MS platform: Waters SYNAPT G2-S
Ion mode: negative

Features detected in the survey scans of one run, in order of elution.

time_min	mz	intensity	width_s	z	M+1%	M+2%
12.45	827.563	5.1e2	10	-	-	-
12.45	457.285	4.8e2	7	1	37	-
12.47	760.475	4.9e2	9	-	-	-
12.51	953.587	4.5e2	9	-	-	-
12.51	844.472	4.1e2	12	-	-	-
12.51	841.427	3.7e2	6	-	-	-
12.61	341.269	8.7e2	4	-	-	-
12.61	572.480	4.8e2	6	-	-	-
12.61	536.506	3.7e2	12	-	-	-
12.63	582.508	1.5e3	10	1	38	-
12.63	536.502	5.2e2	9	-	-	-
12.66	804.555	4.9e2	12	-	-	-
12.67	505.335	5.5e2	22	-	-	-
12.67	845.497	3.4e2	11	1	47	-
12.69	854.587	1.1e3	29	-	-	-
12.69	853.580	3.7e2	11	-	-	-
12.71	729.523	4.8e2	5	-	-	-
12.71	828.502	4.6e2	18	1	50	49
12.71	836.439	3.7e2	7	-	-	-
12.71	860.412	3.6e2	11	-	-	-
12.71	769.497	3.5e2	11	1	77	-
12.73	776.521	2.5e3	6	1	53	26
12.73	820.517	2.2e3	14	1	27	16
12.73	792.549	2.1e3	7	1	58	23
12.73	741.522	1.9e3	6	-	-	-
12.73	760.488	1.8e3	5	1	50	-
12.73	817.498	1.5e3	10	1	50	-
12.73	750.540	1.4e3	5	1	33	-
12.73	303.232	1.3e3	5	1	25	-
12.73	500.276	1.3e3	6	1	25	-
12.73	836.414	1.2e3	11	1	55	-
12.73	524.275	1.1e3	5	1	26	-
12.73	908.561	1.1e3	14	1	54	-
12.73	878.573	1.0e3	9	1	42	24
12.73	784.491	9.6e2	6	1	38	-
12.73	780.551	9.3e2	6	1	47	-
12.73	834.504	8.3e2	5	1	16	-
12.73	327.232	8.2e2	11	1	30	-
12.73	818.567	8.1e2	14	1	64	-
12.73	936.592	7.1e2	22	-	-	-
